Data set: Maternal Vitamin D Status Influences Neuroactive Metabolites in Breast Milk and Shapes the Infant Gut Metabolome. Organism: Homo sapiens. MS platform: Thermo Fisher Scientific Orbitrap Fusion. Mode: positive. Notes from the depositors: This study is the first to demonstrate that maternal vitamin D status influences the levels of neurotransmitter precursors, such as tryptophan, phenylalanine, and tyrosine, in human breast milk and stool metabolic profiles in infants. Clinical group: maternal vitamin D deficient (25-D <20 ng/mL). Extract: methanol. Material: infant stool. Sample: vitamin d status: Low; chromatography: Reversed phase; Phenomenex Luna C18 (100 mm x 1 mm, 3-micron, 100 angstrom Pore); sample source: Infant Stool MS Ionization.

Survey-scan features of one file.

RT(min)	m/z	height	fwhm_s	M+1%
18.16	138.9953	1.4e4	166	-
18.18	415.3205	1.7e4	10	39
18.19	225.1121	1.5e4	10	-
18.20	186.1853	1.8e4	18	-
18.21	129.0546	8.7e4	6	-
18.22	236.9386	3.2e4	219	-
18.23	176.9719	7.1e4	689	-
18.23	328.2328	1.6e4	17	-
18.24	137.9875	7.3e4	222	6
18.24	284.2067	2.1e4	88	-
18.24	240.1805	1.9e4	76	-
18.25	371.3363	2.3e4	8	-
18.25	232.9801	1.5e4	76	-
18.27	595.3731	1.8e4	9	41
18.29	190.1339	1.0e5	11	13
18.30	371.3008	6.1e4	8	20
18.31	371.3305	4.1e4	21	-
18.33	188.9576	3.5e4	305	-
18.34	371.3294	4.4e4	16	-
18.34	374.3626	3.8e4	9	-
18.34	414.3575	2.6e4	19	-
18.36	129.0546	8.8e4	2	-
18.38	522.3784	3.0e4	10	-
18.38	153.1274	1.6e4	27	-
18.39	279.2318	2.3e4	14	25
18.42	297.2423	3.6e4	12	21
18.42	172.1696	2.1e4	19	-
18.43	491.3297	1.5e4	30	-
18.43	400.3500	1.4e4	398	-
18.44	145.1012	1.6e4	15	-
18.45	371.3008	6.1e4	7	-
18.46	171.9930	2.2e4	97	-
18.46	595.3833	2.1e4	12	-
18.47	399.3257	1.5e4	9	-
18.49	613.3934	4.9e4	11	36
18.49	226.1226	2.2e4	9	-
18.49	440.4094	1.5e4	9	44
18.51	129.0546	9.9e4	9	-
18.56	417.2779	2.4e4	9	-
18.58	184.9609	3.7e4	240	-
18.58	243.0838	1.6e4	19	-
18.59	331.2478	6.0e4	10	-
18.59	313.2372	4.3e4	10	24
18.61	149.0233	1.2e5	19	9
18.61	431.3152	3.3e4	10	33
18.62	198.1853	2.8e4	10	15
18.62	332.2513	1.5e4	9	-
18.63	177.0546	5.9e4	10	14
18.63	295.2267	3.1e4	11	-
18.63	371.3007	5.6e4	9	-
18.63	368.0190	2.1e4	8	-
18.64	223.0965	4.1e4	11	19
18.65	371.3297	3.6e4	9	-
18.67	215.9784	1.8e4	32	-
18.69	371.3286	4.7e4	20	-
18.69	556.3624	3.8e4	10	43
18.72	129.0546	9.5e4	2	-
18.74	309.1695	1.4e4	11	-
18.76	371.3009	5.5e4	10	-
18.78	129.0546	9.8e4	5	-
18.80	430.3887	1.0e5	9	29
18.82	371.3007	6.0e4	16	21
18.82	165.9829	2.8e4	65	-
18.84	129.0546	9.4e4	4	-
18.86	371.2274	1.5e4	7	-
18.86	111.5220	2.8e4	216	-
18.88	251.2005	3.6e4	11	20
18.89	249.1849	1.7e4	15	-
18.90	181.1587	6.2e4	10	14
18.91	199.1693	1.1e5	9	15
18.91	357.2788	1.1e5	10	29
18.91	539.3572	6.5e4	9	39
18.91	375.2890	4.3e4	9	25
18.92	163.1481	2.7e4	10	-
18.97	129.0547	9.4e4	18	-
18.97	179.1067	4.3e4	12	15
18.99	112.0180	1.2e5	66	-
18.99	393.2973	1.1e5	153	-
19.00	595.3831	2.1e4	11	-
19.01	233.9924	2.1e4	10	-
19.01	232.9941	1.5e4	10	-
19.02	394.3006	2.9e4	133	-
19.03	251.0001	9.6e4	11	8
19.03	174.9922	1.9e4	10	-
19.03	372.0658	6.7e4	8	-
19.03	374.0627	6.1e4	9	-
19.03	471.9301	2.5e4	10	-
19.03	348.9901	1.5e4	10	-
19.04	371.3283	4.2e4	21	-
19.05	252.9972	5.9e4	11	-
19.05	376.0597	2.1e4	9	-
19.06	473.9271	2.1e4	10	-
19.07	358.3680	1.7e4	8	-
19.08	252.1230	4.1e4	9	17
19.14	409.3421	2.1e4	9	-
19.17	463.3273	2.6e4	17	35
19.17	377.2559	1.9e4	3	-
19.18	583.2541	1.5e4	12	-
19.19	585.2695	1.9e4	9	-
19.19	376.2066	1.5e4	3	-
19.20	257.6198	5.7e4	10	29
19.20	350.1171	2.3e4	10	-
19.21	402.7149	4.5e4	7	-
19.21	376.2767	3.4e4	9	-
19.21	207.6068	3.1e4	9	23
19.21	215.5930	2.1e4	9	-
19.21	224.0944	1.5e4	8	-
19.22	238.1042	7.9e4	10	26
19.22	371.3291	5.3e4	32	-
19.22	405.2167	2.8e4	9	57
19.23	235.6024	1.2e5	10	26
19.23	246.1118	1.9e4	10	-
19.24	228.1201	1.2e5	10	27
19.24	437.3118	1.0e5	13	27
19.24	395.2326	7.0e4	7	40
19.24	475.1757	5.8e4	10	28
19.24	414.2150	5.7e4	11	-
19.24	348.1216	5.0e4	10	-
19.24	216.6121	4.1e4	9	28
19.24	444.2964	3.8e4	12	31
19.24	582.8578	1.8e4	6	-
19.25	404.2191	9.3e4	8	44
19.25	403.2180	4.2e4	7	47
19.25	258.6175	2.4e4	10	-
19.25	419.3013	1.9e4	15	-
19.25	239.1030	1.7e4	4	-
19.25	493.1864	1.5e4	8	-
19.26	449.3481	1.6e4	17	-
19.28	362.2725	1.6e4	16	-
19.29	235.6079	2.9e4	9	-
19.29	423.3235	2.3e4	19	-
19.29	434.3121	2.3e4	15	-
19.29	121.0648	3.0e4	11	-
19.31	377.2559	1.8e4	4	-
19.32	129.0547	9.2e4	6	-
19.32	371.3007	4.9e4	3	20
19.35	307.2478	1.8e4	10	-
19.37	371.3008	4.9e4	3	-
19.38	387.1929	5.5e4	9	23
19.38	271.2267	2.7e4	10	26
19.38	167.9986	1.9e4	376	-
19.38	345.1461	1.4e4	10	-
19.41	129.0546	1.0e5	3	-
19.45	454.3887	2.1e4	10	-
19.58	129.0546	9.8e4	4	-
19.58	159.1492	2.8e4	12	-
19.60	372.3041	1.5e4	15	-
19.61	129.0546	9.2e4	3	-
19.62	165.9829	2.9e4	45	-
19.64	191.1795	1.8e4	17	-
19.65	209.1900	3.2e4	16	21
19.66	433.2411	1.5e4	9	-
19.67	183.1380	2.0e4	14	-
19.67	460.2690	3.0e4	11	-
19.67	437.1930	1.4e4	10	-
19.68	432.2377	4.4e4	10	-
19.68	153.1274	1.4e4	21	-
19.72	385.3423	5.0e4	10	32
19.72	165.9829	2.7e4	4	-
19.72	295.2267	1.4e4	12	-
19.74	394.1070	1.8e4	10	-
19.74	178.1227	1.5e4	12	-
19.75	175.1118	2.0e4	25	-
19.75	129.0546	1.0e5	3	-
19.76	217.0852	1.5e4	9	-
19.77	295.1903	5.0e4	9	-
19.77	183.0805	3.0e4	12	-
19.78	343.2663	2.7e4	125	-
19.79	147.0652	7.7e4	179	-
19.82	129.0546	1.0e5	8	-
19.82	297.2424	1.6e4	42	-
19.89	371.3006	5.7e4	8	-
19.89	306.2638	2.4e4	10	-
19.92	371.3395	2.1e4	5	-
19.92	285.2787	1.5e4	8	-
19.93	443.3000	3.4e4	11	25
19.93	147.0652	7.8e4	14	-
19.93	288.2533	1.7e4	15	-
19.95	129.0546	1.0e5	2	-
19.96	250.1186	3.2e4	10	13
19.98	113.9637	1.0e5	90	-
20.02	129.0546	1.0e5	5	-
20.02	391.1076	1.9e4	10	-
20.03	251.1642	5.6e4	10	19
20.06	129.0546	9.8e4	2	-
20.06	371.3008	6.1e4	11	-
20.09	371.3289	6.7e4	9	-
20.09	339.2682	3.0e4	9	-
20.09	492.2163	2.6e4	10	27
20.09	487.2374	2.5e4	10	-
20.09	415.2113	2.2e4	11	31
20.10	490.2457	2.4e4	10	37
20.14	313.0970	1.6e4	17	-
20.15	147.0652	8.3e4	35	-
20.15	371.3006	6.7e4	2	25
20.15	248.1294	2.4e4	11	-
20.17	126.9720	2.2e4	372	-
20.18	224.1182	1.7e4	13	-
20.19	371.2964	2.8e4	7	-
20.23	371.3007	6.7e4	5	-
